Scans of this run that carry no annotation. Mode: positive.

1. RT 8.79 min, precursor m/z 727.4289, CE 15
- 727.4247(100)
- 500.7546(7)
- 311.2945(5)
- 519.0347(4)
- 357.0814(4)
- 318.9359(3)
- 716.7950(3)
- 140.0668(3)
- 184.8908(3)
- 600.2388(3)
- 686.8030(3)
- 715.5549(3)
- 627.1790(3)
- 434.7599(3)
- 460.9951(3)
- 203.0702(3)
- 356.9277(3)
- 401.2266(3)

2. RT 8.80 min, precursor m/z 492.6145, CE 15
- 140.9580(100)
- 391.1669(62)
- 322.8644(61)
- 242.7373(57)
- 375.6992(57)
- 261.1266(54)
- 462.7199(54)
- 222.9128(52)
- 233.9781(50)
- 161.1879(48)
- 312.8143(46)
- 438.0875(43)
- 183.0951(38)
- 375.1912(38)
- 355.2080(36)
- 154.9681(34)
- 175.0363(34)
- 310.9344(34)

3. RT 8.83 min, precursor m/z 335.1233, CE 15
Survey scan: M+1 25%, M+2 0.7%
- 214.0617(100)
- 193.1432(84)
- 269.1335(80)
- 228.0752(76)
- 169.8617(75)
- 198.1419(59)
- 224.1415(53)
- 255.0805(53)
- 157.1032(51)
- 279.7193(43)
- 335.1274(43)
- 280.1910(41)
- 280.1544(39)
- 164.8753(33)
- 226.0248(33)
- 335.1193(31)
- 219.2518(29)
- 239.8944(29)

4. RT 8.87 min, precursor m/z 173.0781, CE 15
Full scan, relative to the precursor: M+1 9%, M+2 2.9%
- 135.0931(100)
- 107.0485(82)
- 161.1075(82)
- 160.0854(50)
- 148.0883(46)
- 117.0671(36)
- 100.0772(34)
- 106.1463(34)
- 136.0890(30)
- 161.0978(28)

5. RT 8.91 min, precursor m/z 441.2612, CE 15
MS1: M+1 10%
- 441.2609(100)
- 399.1848(26)
- 331.2685(20)
- 182.0757(18)
- 379.7003(16)
- 139.0728(16)
- 372.2486(16)
- 229.2473(14)
- 297.1470(13)
- 233.1999(12)
- 430.2445(12)
- 175.1376(11)
- 332.3723(10)
- 372.6805(10)
- 384.2366(10)
- 422.1421(10)
- 274.2109(10)
- 318.2805(10)

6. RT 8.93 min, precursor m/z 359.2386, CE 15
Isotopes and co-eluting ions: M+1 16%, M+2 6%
- 359.2390(100)
- 257.8371(7)
- 282.8753(6)
- 112.9680(5)
- 326.8372(5)
- 326.8292(5)
- 141.9958(4)
- 203.1288(4)
- 231.1697(4)
- 238.1150(3)
- 244.8222(3)
- 228.1741(3)
- 284.0436(3)
- 301.1393(3)

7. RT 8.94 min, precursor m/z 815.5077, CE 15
- 815.5068(100)
- 383.7308(5)
- 568.7897(3)
- 346.7856(3)
- 809.3343(3)
- 672.6414(2)
- 703.9635(2)
- 649.9826(2)
- 384.9193(2)
- 480.7812(2)
- 708.7253(2)
- 601.1149(1)
- 288.9210(1)
- 555.0043(1)
- 613.9359(1)
- 695.2679(1)
- 699.4466(1)
- 674.4720(1)

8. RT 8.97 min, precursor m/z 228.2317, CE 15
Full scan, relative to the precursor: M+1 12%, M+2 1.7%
- 228.2310(100)
- 178.8675(24)
- 141.8167(21)
- 132.0916(16)
- 160.0832(15)
- 205.0738(15)
- 147.0396(14)
- 132.0777(13)
- 169.1019(11)
- 198.0993(11)
- 158.1100(10)
- 189.1141(9)
- 190.1377(8)
- 149.0780(8)
- 167.0719(8)

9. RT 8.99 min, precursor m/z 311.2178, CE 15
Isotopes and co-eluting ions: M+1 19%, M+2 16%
- 307.3417(100)
- 272.1054(66)
- 184.8868(62)
- 243.1366(62)
- 161.9108(58)
- 248.8296(57)
- 229.0978(54)
- 198.0981(51)
- 216.1385(37)
- 126.9737(35)
- 195.0443(29)
- 213.1507(29)
- 213.1111(26)
- 247.8167(26)
- 175.0826(23)
- 202.0851(23)

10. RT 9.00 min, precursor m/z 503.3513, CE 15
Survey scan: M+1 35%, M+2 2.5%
- 421.2206(100)
- 290.8628(84)
- 381.1855(84)
- 448.2135(63)
- 184.8891(55)
- 304.8568(55)
- 443.0444(51)
- 142.0643(45)
- 342.8425(45)
- 222.9086(43)
- 222.9040(38)
- 425.8006(36)
- 343.9440(34)
- 417.2433(34)
- 169.0825(32)
- 215.0856(32)
- 252.9942(32)
- 274.2266(32)

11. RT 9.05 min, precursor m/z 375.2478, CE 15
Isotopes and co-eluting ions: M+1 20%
- 375.2474(100)
- 222.9077(10)
- 323.7675(7)
- 184.8849(5)
- 249.1119(4)
- 147.1157(3)
- 263.2144(3)
- 254.2499(3)
- 334.1631(3)
- 353.1574(3)
- 284.7862(3)
- 149.0233(2)
- 220.1019(2)
- 245.8148(2)
- 335.1550(2)
- 340.1871(2)
- 103.0550(2)
- 287.1034(2)

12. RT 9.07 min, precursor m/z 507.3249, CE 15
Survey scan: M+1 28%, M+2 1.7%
- 507.3244(100)
- 420.8184(17)
- 246.9633(13)
- 184.8899(13)
- 387.0746(12)
- 322.8650(9)
- 433.4994(9)
- 184.9489(9)
- 380.8167(8)
- 119.8689(8)
- 445.2937(8)
- 142.9709(7)
- 328.2517(7)
- 346.7856(7)
- 130.0659(7)
- 325.1205(6)
- 370.3090(6)
- 374.9082(6)

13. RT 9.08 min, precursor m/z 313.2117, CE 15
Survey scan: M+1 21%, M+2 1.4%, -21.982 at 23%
- 313.2124(100)
- 229.1423(55)
- 278.8618(43)
- 217.1577(27)
- 297.2240(26)
- 261.8926(22)
- 184.8898(21)
- 208.0336(19)
- 150.0282(16)
- 190.1196(16)
- 212.1397(16)
- 243.1004(16)

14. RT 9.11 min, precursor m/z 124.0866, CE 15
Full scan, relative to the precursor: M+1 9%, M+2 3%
- 113.0986(100)
- 124.0855(94)
- 107.4161(68)
- 108.0561(59)
- 104.2747(47)

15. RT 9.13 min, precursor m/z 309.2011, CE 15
- 309.2041(100)
- 123.0725(52)
- 115.0923(42)
- 254.1564(39)
- 136.0862(37)
- 184.8862(35)
- 210.1275(35)
- 241.1060(35)
- 268.9181(33)
- 187.0000(28)
- 231.1766(26)

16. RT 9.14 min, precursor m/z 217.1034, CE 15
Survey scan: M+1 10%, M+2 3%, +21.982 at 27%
- 200.0750(100)
- 217.1026(80)
- 174.0574(59)
- 119.0847(48)
- 190.1569(48)
- 162.0875(43)
- 108.0790(41)
- 134.1216(37)
- 174.1018(37)
- 174.1238(37)
- 133.0439(37)
- 200.1142(35)
- 143.0715(30)

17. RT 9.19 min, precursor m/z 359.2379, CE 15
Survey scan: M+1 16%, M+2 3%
- 359.2374(100)
- 298.0911(6)
- 341.2108(6)
- 349.0404(5)
- 341.2845(4)
- 255.1568(4)
- 303.1933(3)
- 103.0519(3)
- 182.8920(3)
- 342.8477(3)
- 325.1992(3)
- 329.7713(3)
- 131.0460(2)
- 256.8678(2)
- 231.1285(2)
- 264.1672(2)
- 321.2523(2)

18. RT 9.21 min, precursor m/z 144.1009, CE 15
- 144.1018(100)
- 103.9546(42)

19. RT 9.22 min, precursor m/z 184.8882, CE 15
- 115.0548(100)
- 118.0483(76)
- 147.0753(76)
- 172.0877(76)

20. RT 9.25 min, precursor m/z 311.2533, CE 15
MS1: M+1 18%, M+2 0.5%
- 184.8874(100)
- 311.2537(99)
- 244.9075(58)
- 129.0447(44)
- 185.0984(41)
- 251.1199(31)
- 170.8429(29)
- 296.1989(29)
- 255.2814(28)
- 104.9911(27)
- 142.9395(27)
- 175.1034(26)
- 224.0854(24)
- 267.1969(24)
- 177.0166(23)
- 134.0685(22)
- 267.1469(22)
- 279.1096(22)

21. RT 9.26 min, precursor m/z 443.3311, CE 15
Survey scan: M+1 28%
- 443.3311(100)
- 310.1736(2)
- 255.0314(2)
- 224.9856(2)
- 405.3193(2)
- 222.9131(2)
- 149.0430(2)
- 184.8925(2)
- 252.8758(2)
- 325.2229(1)
- 109.0360(1)
- 415.4679(1)
- 298.8452(1)
- 340.9993(1)
- 298.1014(1)
- 317.1936(1)
- 223.2651(1)
- 332.6667(1)

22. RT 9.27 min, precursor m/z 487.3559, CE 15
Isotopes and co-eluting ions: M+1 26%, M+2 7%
- 487.3573(100)
- 231.2230(3)
- 158.0263(2)
- 188.0896(2)
- 184.8865(2)
- 474.8629(2)
- 216.8343(2)
- 403.4939(2)
- 420.8810(2)
- 166.0442(1)
- 216.9201(1)
- 307.1147(1)
- 319.1862(1)
- 282.8751(1)
- 316.8995(1)
- 444.3068(1)
- 193.1012(1)
- 187.8934(1)

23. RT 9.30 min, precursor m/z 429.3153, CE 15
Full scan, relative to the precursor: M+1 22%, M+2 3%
- 429.3152(100)
- 216.8782(2)
- 158.9619(1)
- 350.9530(1)
- 323.1257(1)
- 363.0001(1)
- 349.3170(1)
- 171.0615(1)
- 308.0123(1)
- 365.9478(1)
- 412.1913(1)
- 106.0713(1)
- 192.8250(1)
- 393.7469(1)
- 227.0265(1)

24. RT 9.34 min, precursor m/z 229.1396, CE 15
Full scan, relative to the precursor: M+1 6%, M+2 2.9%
- 148.0878(100)
- 117.0569(63)
- 142.0864(47)
- 172.0882(41)
- 169.0310(34)
- 229.1361(31)
- 202.0753(31)
- 229.1431(30)
- 109.0029(25)
- 203.7966(25)
- 213.1119(25)

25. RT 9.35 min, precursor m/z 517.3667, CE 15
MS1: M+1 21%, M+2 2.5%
- 517.3595(100)
- 128.9519(64)
- 485.1292(55)
- 337.1571(50)
- 499.1534(49)
- 222.9063(44)
- 348.1056(44)
- 184.9728(42)
- 236.0789(41)
- 265.8392(36)
- 344.8108(35)
- 219.0609(26)
- 217.0297(23)
- 383.2245(23)
- 406.7525(23)
- 384.7657(21)

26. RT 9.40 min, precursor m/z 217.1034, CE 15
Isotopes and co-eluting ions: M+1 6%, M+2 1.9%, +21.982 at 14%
- 145.0855(100)
- 115.0524(84)
- 134.0821(81)
- 130.0635(77)
- 175.1219(61)
- 105.0710(55)
- 127.0478(54)
- 177.1331(48)
- 129.0721(45)
- 158.9193(45)

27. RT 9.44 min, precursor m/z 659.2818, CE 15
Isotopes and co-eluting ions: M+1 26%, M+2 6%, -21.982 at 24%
- 659.2850(100)
- 404.8095(49)
- 252.8755(41)
- 587.1447(39)
- 372.8774(31)
- 253.8712(31)
- 442.4346(29)
- 477.3741(29)
- 288.8540(28)
- 244.1649(26)
- 492.3140(26)
- 581.6072(26)
- 393.2163(25)
- 133.0011(24)
- 320.8591(24)
- 511.2420(24)
- 462.6534(24)
- 455.2181(22)

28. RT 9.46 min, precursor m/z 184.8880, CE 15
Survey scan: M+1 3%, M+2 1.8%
- 171.0946(100)
- 142.0629(67)
- 155.0710(64)
- 158.0923(55)

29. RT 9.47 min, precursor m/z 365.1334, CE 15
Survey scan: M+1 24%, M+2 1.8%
- 365.1378(100)
- 194.1377(52)
- 355.7995(45)
- 143.0843(43)
- 299.0467(40)
- 131.0876(38)
- 199.0868(34)
- 283.8722(34)
- 303.2252(32)
- 168.9801(30)
- 256.2384(22)

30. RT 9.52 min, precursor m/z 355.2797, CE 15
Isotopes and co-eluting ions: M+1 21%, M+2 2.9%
- 355.2794(100)
- 304.9020(8)
- 287.1609(5)
- 159.1415(4)
- 263.1863(4)
- 250.8273(3)
- 231.1451(3)
- 232.2032(3)
- 331.2531(3)
- 230.9419(2)
- 161.1326(2)
- 200.0812(2)
- 211.8383(2)
- 316.2011(2)
- 119.9970(2)
- 267.8409(2)
- 152.1048(2)
- 322.3546(2)

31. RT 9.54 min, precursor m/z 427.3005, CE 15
- 427.3020(100)
- 158.9621(72)
- 389.1272(39)
- 137.0237(28)
- 178.1008(28)
- 184.8882(24)
- 317.1277(20)
- 365.9498(19)
- 381.1628(19)
- 341.0145(18)
- 390.2911(18)
- 325.9609(17)
- 285.1332(16)
- 294.0846(14)
- 132.9861(13)
- 284.2107(13)
- 226.9430(12)
- 329.1669(12)

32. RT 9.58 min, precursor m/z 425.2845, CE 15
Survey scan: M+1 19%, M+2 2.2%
- 425.2816(100)
- 425.2906(69)
- 321.9170(39)
- 411.3127(12)
- 332.7015(9)
- 296.1956(7)
- 350.7081(7)
- 382.1465(7)
- 322.8637(6)
- 402.3310(6)
- 387.7684(5)
- 357.3932(5)
- 349.0158(5)
- 383.3046(5)
- 220.9596(4)
- 381.4271(4)
- 301.1397(4)
- 316.1755(4)

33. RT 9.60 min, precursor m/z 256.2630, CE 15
- 256.2619(100)
- 130.0561(27)
- 226.1223(27)
- 189.1488(26)
- 216.1261(20)
- 160.1133(19)
- 122.0967(19)
- 227.0902(18)
- 187.1223(17)
- 202.1112(16)
- 188.1989(15)
- 189.1871(14)

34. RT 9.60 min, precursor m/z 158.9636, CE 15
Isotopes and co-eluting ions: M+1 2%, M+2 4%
- 133.0491(100)
- 115.0550(86)
- 135.0100(77)
- 120.9038(76)
- 145.0750(58)

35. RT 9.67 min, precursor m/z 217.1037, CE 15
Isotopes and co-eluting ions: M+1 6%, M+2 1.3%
- 217.1040(100)
- 188.0894(83)
- 192.1287(83)
- 178.0856(76)
- 132.0802(54)
- 148.0863(49)
- 174.0997(49)
- 130.0731(46)
- 147.0933(39)

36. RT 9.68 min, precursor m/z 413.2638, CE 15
- 357.2259(100)
- 110.0690(65)
- 111.1170(63)
- 200.8644(56)
- 170.9917(41)
- 357.2364(41)
- 413.2583(39)
- 413.2669(35)
- 157.1041(33)
- 327.9612(33)
- 302.1365(25)
- 356.3046(23)

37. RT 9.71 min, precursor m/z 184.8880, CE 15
- 128.0846(100)
- 101.0825(80)
- 176.9868(57)
- 158.9262(46)
- 117.0570(37)
- 142.1138(35)

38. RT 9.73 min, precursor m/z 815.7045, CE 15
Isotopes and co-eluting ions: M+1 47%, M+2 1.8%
- 815.7031(100)
- 560.4693(14)
- 559.4595(14)
- 654.6185(11)
- 665.3936(10)
- 573.4799(9)
- 342.8680(9)
- 538.4984(8)
- 546.4484(8)
- 696.8436(8)
- 184.8892(7)
- 528.7829(7)
- 505.4489(7)
- 552.5073(7)
- 611.2263(7)
- 419.7075(6)
- 425.9979(6)
- 107.9364(6)

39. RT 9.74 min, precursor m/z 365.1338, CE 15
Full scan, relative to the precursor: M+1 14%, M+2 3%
- 365.1375(100)
- 184.8873(57)
- 327.0744(45)
- 200.8608(43)
- 325.2631(38)
- 365.1292(32)
- 328.2147(32)
- 162.9966(30)
- 284.7355(27)
- 170.0941(26)
- 363.2587(26)
- 326.1541(22)

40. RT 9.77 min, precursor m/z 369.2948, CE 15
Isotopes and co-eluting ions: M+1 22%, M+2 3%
- 369.2922(100)
- 133.0980(37)
- 270.1995(25)
- 140.1419(19)
- 282.0454(16)
- 104.9509(15)
- 113.0779(15)
- 328.4079(15)
- 123.1379(14)
- 153.9106(13)
- 317.1080(13)
- 283.2582(12)
- 285.2638(12)
- 329.2328(12)
- 236.0454(11)
- 333.1473(11)
- 233.1258(10)
- 285.1037(10)

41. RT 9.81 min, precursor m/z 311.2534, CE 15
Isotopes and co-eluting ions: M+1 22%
- 227.1291(100)
- 160.0855(82)
- 123.0666(80)
- 161.1112(59)
- 156.0764(55)
- 311.2578(55)
- 253.1363(48)
- 103.0538(45)
- 269.2664(43)
- 132.1029(41)
- 121.0278(39)
- 188.0786(36)
- 184.8851(32)

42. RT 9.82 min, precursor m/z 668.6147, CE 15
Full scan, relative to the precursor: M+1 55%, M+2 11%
- 311.2934(100)
- 668.6120(54)
- 284.2655(42)
- 283.2586(29)
- 283.2645(29)
- 286.2137(22)
- 360.8358(21)
- 474.2194(15)
- 150.0149(14)
- 491.3284(11)
- 539.3220(11)
- 361.0133(10)
- 425.3223(10)
- 519.3179(10)
- 437.8084(10)
- 320.8527(9)
- 200.8640(8)
- 419.1650(8)

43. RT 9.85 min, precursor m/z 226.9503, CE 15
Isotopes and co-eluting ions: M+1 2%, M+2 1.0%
- 198.1293(100)
- 150.8753(85)
- 120.0824(62)
- 185.1068(52)
- 128.0477(50)
- 189.1085(48)
- 213.1131(45)
- 201.2297(43)
- 167.0769(41)
- 196.0869(35)
- 183.1144(33)
- 198.1230(29)
- 182.1849(28)
- 144.0834(26)
- 186.1011(26)
- 187.1263(26)
- 203.1521(26)
- 211.0983(26)

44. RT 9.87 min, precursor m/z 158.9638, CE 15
- 143.0720(100)
- 131.0717(80)
- 121.1039(74)
- 133.0769(51)
- 148.0603(38)
- 121.0732(26)
- 155.1698(26)
- 145.0762(22)
- 157.0842(20)

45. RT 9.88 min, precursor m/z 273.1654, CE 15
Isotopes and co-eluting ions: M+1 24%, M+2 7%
- 273.1684(100)
- 131.0704(33)
- 173.0906(27)
- 172.0719(25)
- 200.1275(21)
- 125.0139(18)
- 151.0740(15)
- 256.1392(15)
- 120.0544(13)
- 139.0483(13)
- 188.0816(13)

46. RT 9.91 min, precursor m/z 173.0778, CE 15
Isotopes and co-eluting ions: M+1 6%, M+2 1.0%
- 132.0789(100)
- 161.0976(62)
- 117.0583(53)
- 135.0887(51)
- 157.0824(26)
- 145.0867(23)
- 107.0842(22)
- 159.0966(20)
- 160.0865(20)

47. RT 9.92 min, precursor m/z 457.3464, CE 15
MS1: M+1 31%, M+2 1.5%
- 457.3483(100)
- 184.8888(45)
- 383.1586(25)
- 185.8925(13)
- 312.8761(12)
- 162.1254(12)
- 188.0292(11)
- 247.8784(10)
- 236.8711(9)
- 237.0088(9)
- 147.0010(8)
- 200.2326(8)
- 211.2333(7)
- 311.2893(7)
- 378.7742(7)
- 422.8000(7)
- 152.0629(6)
- 252.8811(6)

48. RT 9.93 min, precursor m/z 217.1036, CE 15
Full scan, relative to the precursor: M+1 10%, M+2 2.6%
- 217.1054(100)
- 162.0977(54)
- 183.0340(54)
- 177.0435(37)
- 178.1236(37)
- 158.0939(35)
- 178.1341(33)
- 129.0718(29)
- 138.0890(29)
- 147.0899(29)
- 175.1214(29)
- 205.0877(27)

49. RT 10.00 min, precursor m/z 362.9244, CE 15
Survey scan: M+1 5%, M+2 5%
- 340.1354(100)
- 178.1457(79)
- 320.3351(58)
- 210.9988(56)
- 235.0947(54)
- 321.1805(48)
- 324.2232(48)
- 263.1259(46)
- 246.1553(38)
- 235.1600(38)
- 236.9697(37)
- 251.1217(33)
- 254.1657(33)

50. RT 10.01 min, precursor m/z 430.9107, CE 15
- 285.8690(100)
- 325.2823(60)
- 148.1229(42)
- 279.1146(42)
- 283.2242(40)
- 321.8117(37)
- 245.1338(35)
- 365.1295(35)
- 158.9622(30)
- 362.0731(29)
- 393.2949(29)
- 417.2579(29)
- 259.7950(26)
- 429.3144(26)
- 334.1176(23)

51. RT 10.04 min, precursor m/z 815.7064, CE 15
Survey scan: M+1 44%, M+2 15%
- 815.6998(100)
- 815.7117(48)
- 559.4699(13)
- 394.1969(8)
- 811.4866(8)
- 789.2231(8)
- 790.4520(8)
- 216.8464(7)
- 134.9975(7)
- 425.7125(7)
- 770.9108(7)
- 195.9968(7)
- 282.0743(7)
- 467.1775(7)
- 798.3920(7)
- 521.8923(6)
- 552.5001(6)
- 650.5911(6)

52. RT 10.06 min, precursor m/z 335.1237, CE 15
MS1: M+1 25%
- 117.0704(100)
- 221.1155(97)
- 294.0780(93)
- 237.1153(86)
- 288.2607(83)
- 308.0601(83)
- 265.1346(79)
- 235.2169(69)
- 316.2697(66)
- 208.0716(62)
- 152.8375(48)

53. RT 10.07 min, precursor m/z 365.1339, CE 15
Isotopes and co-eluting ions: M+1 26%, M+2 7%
- 365.1334(100)
- 274.1478(100)
- 306.8594(87)
- 243.1616(77)
- 350.2091(61)
- 243.0968(58)
- 175.0741(48)
- 216.0336(48)

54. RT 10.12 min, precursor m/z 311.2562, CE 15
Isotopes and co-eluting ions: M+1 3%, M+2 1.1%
- 156.0788(100)
- 240.1734(94)
- 236.1211(88)
- 200.0687(81)
- 239.0873(81)
- 191.1258(78)
- 172.0835(53)
- 144.1239(50)
- 184.9670(47)

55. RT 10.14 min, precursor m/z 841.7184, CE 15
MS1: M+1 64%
- 841.7242(100)
- 649.8799(40)
- 500.1833(29)
- 759.4637(28)
- 526.8123(22)
- 411.9135(20)
- 707.2876(17)
- 729.0733(17)
- 224.0195(17)
- 521.5075(17)
- 563.4915(15)
- 637.8347(15)
- 539.4984(14)
- 243.8420(13)
- 437.1733(12)
- 580.5338(12)
- 755.9528(12)
- 337.8353(11)

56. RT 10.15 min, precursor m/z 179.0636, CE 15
- 179.0632(100)
- 151.0903(37)
- 164.0810(17)
- 106.0645(15)
- 164.0392(14)
- 113.0860(12)
- 136.0214(12)
- 161.1133(12)

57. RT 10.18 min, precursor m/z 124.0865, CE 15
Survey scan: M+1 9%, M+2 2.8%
- 124.0889(100)
- 124.0849(25)

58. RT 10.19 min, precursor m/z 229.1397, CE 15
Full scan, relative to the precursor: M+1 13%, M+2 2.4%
- 201.0434(100)
- 104.0471(83)
- 148.0858(77)
- 174.1254(75)
- 173.0928(70)
- 131.0698(58)
- 147.0950(48)
- 199.1245(48)
- 149.0865(43)
- 158.0970(43)
- 108.0658(40)
- 201.1105(40)
- 169.0488(38)
- 200.1411(38)

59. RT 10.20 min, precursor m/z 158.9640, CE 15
- 144.0741(100)
- 131.0628(94)
- 156.0838(91)
- 121.0764(59)

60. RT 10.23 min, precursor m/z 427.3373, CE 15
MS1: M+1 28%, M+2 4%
- 427.3341(100)
- 427.3432(58)
- 412.9507(26)
- 184.7947(16)
- 288.8860(11)
- 130.8750(10)
- 283.2545(10)
- 362.1624(10)
- 382.0552(10)
- 245.0174(9)
- 107.9641(8)
- 283.9414(7)
- 332.4046(7)
- 260.2525(7)
- 417.3327(7)
- 164.9499(6)
- 186.9370(6)
- 278.2195(6)

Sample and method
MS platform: Waters SYNAPT G2-S
